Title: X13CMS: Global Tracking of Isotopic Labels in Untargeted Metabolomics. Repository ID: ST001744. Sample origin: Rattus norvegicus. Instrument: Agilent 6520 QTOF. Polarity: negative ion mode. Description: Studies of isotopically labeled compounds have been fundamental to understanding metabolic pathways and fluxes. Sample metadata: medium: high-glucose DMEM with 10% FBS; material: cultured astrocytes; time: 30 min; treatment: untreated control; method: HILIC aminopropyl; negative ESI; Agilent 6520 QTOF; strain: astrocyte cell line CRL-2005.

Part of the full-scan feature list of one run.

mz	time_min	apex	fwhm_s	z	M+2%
495.329	4.21	3.1e3	35	-	-
265.145	4.22	6.5e3	44	-	-
265.047	4.22	3.7e3	6	-	-
122.052	4.24	5.2e3	54	-	-
365.261	4.24	4.2e3	38	-	-
194.063	4.24	2.7e3	8	-	-
449.333	4.24	2.3e3	15	-	-
307.054	4.24	2.1e3	11	-	-
303.085	4.25	7.2e3	52	-	-
269.055	4.25	2.1e3	11	-	-
145.053	4.29	2.3e3	13	-	-
233.050	4.33	7.1e3	26	-	-
225.090	4.33	5.6e3	56	-	-
265.045	4.35	3.8e3	8	-	-
163.004	4.35	3.3e3	46	-	-
194.985	4.35	2.5e3	15	-	-
171.102	4.36	2.2e3	21	-	-
201.044	4.38	3.5e3	10	-	-
183.073	4.38	2.4e3	52	-	-
171.100	4.38	2.2e3	28	-	-
171.133	4.38	2.1e3	9	-	-
403.299	4.38	2.1e3	31	-	-
182.073	4.39	7.7e3	52	-	-
431.073	4.39	3.7e3	15	-	-
226.082	4.39	3.0e3	67	-	-
272.085	4.39	2.1e3	35	-	-
245.086	4.41	2.6e3	21	-	-
883.523	4.42	4.4e3	112	1	-
377.283	4.44	9.9e3	21	-	-
211.068	4.44	5.6e3	10	-	-
256.059	4.44	5.4e3	9	-	-
281.030	4.44	2.3e3	5	-	-
107.048	4.47	3.6e3	14	-	-
325.067	4.47	2.1e3	8	-	-
194.055	4.49	2.7e3	91	-	-
271.227	4.49	2.6e3	29	-	-
298.145	4.49	2.6e3	5	-	-
275.102	4.49	2.3e3	18	-	-
280.233	4.52	4.5e3	36	-	-
408.095	4.54	2.4e3	14	-	-
301.221	4.55	2.8e3	44	-	-
539.498	4.57	3.9e3	44	-	-
282.109	4.57	2.5e3	16	-	-
203.001	4.61	5.3e3	30	-	-
261.050	4.61	2.8e3	6	-	-
267.230	4.64	7.8e3	34	-	-
467.299	4.64	3.9e3	36	-	-
144.990	4.68	8.9e3	54	-	-
481.311	4.69	5.0e3	33	-	-
174.987	4.69	2.7e3	7	-	-
257.056	4.71	2.9e3	10	-	-
298.139	4.71	2.7e3	8	-	-
337.231	4.72	8.1e3	36	-	-
407.296	4.74	4.3e3	27	-	-
500.272	4.75	2.7e3	78	-	-
300.197	4.77	6.3e3	33	-	-
885.539	4.77	4.9e3	144	-	-
254.218	4.79	7.5e3	38	-	-
282.098	4.80	2.7e3	11	-	-
332.016	4.82	2.4e3	14	-	-
351.125	4.83	3.3e3	17	-	-
349.228	4.85	3.1e3	23	-	-
886.542	4.85	2.6e3	122	-	-
284.081	4.85	2.5e3	7	-	-
476.317	4.86	5.7e3	36	-	-
457.272	4.86	4.4e3	25	-	-
249.158	4.86	4.1e3	34	-	-
136.990	4.88	2.2e3	54	-	-
480.267	4.93	5.0e3	26	-	-
433.275	4.93	2.5e3	18	-	-
298.124	4.94	3.3e3	8	-	-
233.061	4.94	3.2e3	4	-	-
245.093	4.94	2.3e3	7	-	-
298.244	4.96	2.9e3	37	-	-
477.211	4.96	2.3e3	32	-	-
171.026	4.97	6.5e3	84	-	-
478.293	4.97	3.5e3	44	-	-
505.241	4.97	2.8e3	45	-	-
365.138	4.97	2.3e3	14	-	-
449.189	4.99	6.3e3	27	1	-
265.139	4.99	2.6e3	14	-	-
269.126	5.02	7.8e3	27	-	-
242.218	5.02	4.3e3	40	-	-
202.069	5.04	2.5e3	5	-	-
477.304	5.05	6.2e3	38	-	-
225.071	5.07	4.2e3	13	-	-
461.305	5.07	2.2e3	51	-	-
269.122	5.08	6.5e3	14	-	-
245.025	5.08	4.9e3	84	-	-
491.229	5.08	3.7e3	63	-	-
429.220	5.10	3.4e3	34	-	-
833.509	5.10	2.9e3	104	-	-
75.009	5.11	3.3e3	63	-	-
365.142	5.11	2.2e3	4	-	-
245.088	5.13	2.2e3	21	-	-
233.062	5.14	3.3e3	18	-	-
87.040	5.14	3.2e3	25	-	-
282.106	5.18	2.7e3	48	-	-
239.197	5.19	4.3e3	51	-	-
183.026	5.21	3.2e3	52	-	-
